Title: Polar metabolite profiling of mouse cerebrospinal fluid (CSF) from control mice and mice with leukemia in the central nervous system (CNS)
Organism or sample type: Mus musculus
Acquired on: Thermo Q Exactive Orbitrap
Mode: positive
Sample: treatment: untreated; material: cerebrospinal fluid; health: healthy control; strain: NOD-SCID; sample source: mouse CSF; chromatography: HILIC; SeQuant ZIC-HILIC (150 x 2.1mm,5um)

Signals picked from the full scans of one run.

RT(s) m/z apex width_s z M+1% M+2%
346 323.086 3.1e5 41 - - -
346 118.122 2.9e5 13 - - -
346 150.055 2.7e5 22 - - -
346 403.097 2.4e5 27 - - -
346 299.075 2.3e5 24 - - -
346 208.081 2.0e5 33 - - -
346 246.060 1.8e5 13 - - -
346 192.157 1.7e5 29 - - -
346 375.091 1.7e5 16 - - -
346 305.086 1.7e5 21 - - -
346 318.081 1.7e5 13 - - -
348 352.123 1.3e6 29 1 13 -
348 285.107 1.3e6 29 1 13 -
348 200.091 8.5e5 29 - - -
348 275.087 6.8e5 17 - - -
348 254.065 5.8e5 19 - - -
348 202.090 3.9e5 33 - - -
348 315.081 3.7e5 16 - - -
348 143.053 2.7e5 87 - - -
348 269.076 2.6e5 25 - - -
348 328.102 2.4e5 73 - - -
348 285.060 2.2e5 17 - - -
348 103.050 2.1e5 11 - - -
348 325.102 2.0e5 24 - - -
348 358.112 1.7e5 14 - - -
348 335.116 1.6e5 17 - - -
348 258.108 1.4e5 41 - - -
348 225.039 1.4e5 8 - - -
348 265.110 1.2e5 19 - - -
349 217.118 2.3e6 16 1 13 -
349 153.066 1.7e6 27 - - -
349 296.076 5.4e5 14 - - -
349 200.055 4.6e5 29 - - -
349 360.092 4.5e5 22 - - -
349 233.065 4.4e5 29 - - -
349 144.076 3.7e5 21 - - -
349 270.096 2.8e5 24 - - -
349 193.060 2.6e5 33 - - -
349 118.081 2.5e5 6 - - -
349 296.059 2.4e5 17 - - -
349 306.081 2.3e5 35 - - -
349 287.076 2.3e5 30 - - -
349 223.071 2.3e5 27 - - -
349 244.100 2.1e5 10 - - -
349 271.139 1.9e5 11 - - -
349 326.086 1.9e5 22 - - -
349 356.097 1.6e5 19 - - -
349 173.084 1.4e5 10 - - -
351 148.097 1.6e6 19 - - -
351 169.060 1.0e6 19 - - -
351 134.081 9.6e5 24 - - -
351 258.096 7.8e5 21 - - -
351 215.055 7.2e5 27 - - -
351 140.034 4.5e5 17 - - -
351 359.107 3.6e5 25 - - -
351 233.914 3.3e5 16 - - -
351 235.912 3.2e5 17 - - -
351 308.097 2.8e5 30 - - -
351 112.050 2.7e5 19 - - -
351 407.184 2.7e5 16 - - -
351 328.113 2.4e5 46 - - -
351 270.060 2.4e5 54 - - -
351 215.074 2.3e5 83 - - -
351 236.055 2.1e5 19 - - -
351 240.086 2.1e5 27 - - -
351 343.065 2.1e5 13 - - -
351 268.081 2.0e5 36 - - -
351 108.044 2.0e5 27 - - -
351 357.092 1.8e5 11 - - -
351 136.087 1.7e5 13 - - -
351 174.089 1.6e5 6 - - -
351 315.070 1.6e5 16 - - -
351 175.107 1.4e5 36 - - -
351 317.105 1.4e5 13 - - -
353 187.071 1.9e6 19 1 9 -
353 362.079 4.3e5 67 - - -
353 350.124 2.3e5 17 - - -
353 277.102 2.2e5 63 - - -
353 96.044 2.0e5 57 - - -
353 127.072 1.8e5 10 - - -
353 182.165 1.4e5 10 - - -
354 173.055 3.5e5 36 - - -
354 300.107 3.0e5 63 - - -
354 82.052 2.6e5 60 - - -
354 227.138 2.4e5 22 - - -
354 286.103 1.7e5 16 - - -
354 139.039 1.6e5 11 - - -
354 122.060 1.6e5 13 - - -
354 173.128 1.4e5 44 - - -
354 182.044 1.4e5 22 - - -
354 277.091 1.3e5 44 - - -
356 138.116 1.5e6 21 - - -
356 106.086 3.4e5 17 - - -
356 91.107 3.0e5 14 - - -
356 202.118 2.6e5 22 - - -
356 138.122 2.1e5 19 - - -
356 141.123 1.9e5 16 - - -
356 342.081 1.8e5 24 - - -
356 112.063 1.6e5 24 - - -
356 152.070 1.2e5 43 - - -
357 286.091 2.3e6 27 1 13 -
357 116.070 8.9e5 25 - - -
357 150.076 8.3e5 30 - - -
357 260.112 3.6e5 60 - - -
357 295.034 3.4e5 22 - - -
357 267.133 2.8e5 48 - - -
357 181.060 2.5e5 25 - - -
357 142.073 2.3e5 49 - - -
357 182.081 2.2e5 44 - - -
357 112.095 1.9e5 21 - - -
357 145.060 1.9e5 32 - - -
357 119.083 1.9e5 11 - - -
357 400.243 1.7e5 24 - - -
357 384.091 1.6e5 11 - - -
357 221.084 1.3e5 21 - - -
357 217.090 1.3e5 17 - - -
359 90.091 2.0e6 14 - - -
359 137.045 8.6e5 30 - - -
359 209.092 6.0e5 33 - - -
359 175.071 5.1e5 19 - - -
359 226.090 4.8e5 24 - - -
359 163.071 4.4e5 29 - - -
359 180.145 4.2e5 21 - - -
359 237.086 3.6e5 49 - - -
359 139.113 3.1e5 21 - - -
359 172.096 3.0e5 41 - - -
359 112.112 1.9e5 16 - - -
359 289.072 1.7e5 8 - - -
359 108.068 1.7e5 29 - - -
359 383.217 1.7e5 22 - - -
359 118.052 1.6e5 10 - - -
359 412.086 1.6e5 19 - - -
360 264.079 6.0e5 21 - - -
360 203.055 5.1e5 38 - - -
360 118.090 3.2e5 17 - - -
360 87.100 2.3e5 25 - - -
360 185.099 2.1e5 14 - - -
360 118.092 1.7e5 11 - - -
360 279.118 1.6e5 13 - - -
360 123.040 1.6e5 24 - - -
360 164.066 1.3e5 8 - - -
362 245.065 1.5e6 36 1 14 -
362 136.097 1.3e6 21 - - -
362 253.081 1.3e6 24 1 14 -
362 361.123 1.9e5 41 - - -
362 174.123 1.5e5 14 - - -
364 130.159 1.2e6 54 - - -
364 248.149 2.7e5 27 - - -
364 197.044 2.1e5 29 - - -
365 157.060 1.6e6 36 - - -
365 120.061 4.4e5 14 - - -
365 283.139 4.2e5 43 - - -
365 157.049 4.0e5 41 - - -
365 133.072 3.4e5 13 - - -
365 252.134 2.9e5 21 - - -
365 459.974 2.8e5 43 - - -
365 347.096 2.8e5 57 - - -
365 212.103 2.5e5 48 - - -
365 405.121 2.5e5 35 - - -
367 275.069 6.0e5 17 - - -
367 251.102 5.5e5 38 - - -
367 390.119 4.7e5 32 - - -
367 296.123 4.7e5 29 - - -
367 434.934 3.5e5 43 - - -
367 203.091 2.8e5 40 - - -
367 191.164 2.4e5 40 - - -
367 198.043 2.3e5 11 - - -
367 110.060 2.1e5 43 - - -
367 210.087 1.9e5 17 - - -
367 323.107 1.9e5 11 - - -
367 79.029 1.4e5 10 - - -
368 516.037 6.1e5 25 - - -
368 300.126 3.4e5 27 - - -
368 187.096 2.6e5 52 - - -
368 246.116 2.1e5 22 - - -
368 278.113 2.1e5 16 - - -
368 205.082 1.9e5 21 - - -
368 351.139 1.7e5 8 - - -
368 242.157 1.5e5 11 - - -
372 102.050 5.1e5 30 - - -
372 278.103 4.0e5 32 - - -
372 325.119 4.0e5 25 - - -
372 263.102 3.7e5 24 - - -
372 281.112 3.3e5 29 - - -
373 120.061 6.4e5 14 - - -
373 154.074 2.6e5 30 - - -
373 221.092 1.4e5 14 - - -
375 299.123 2.3e6 25 - - -
375 216.134 2.0e6 19 - - -
375 317.133 1.3e6 29 1 16 -
375 155.069 1.2e6 24 - - -
375 294.053 4.4e5 84 - - -
375 146.060 3.6e5 22 - - -
375 107.065 2.5e5 14 - - -
375 118.065 2.3e5 14 - - -
375 160.097 2.1e5 35 - - -
375 260.093 2.0e5 11 - - -
375 210.196 1.8e5 30 - - -
376 199.107 1.8e6 19 - - -
376 245.112 1.6e6 49 - - -
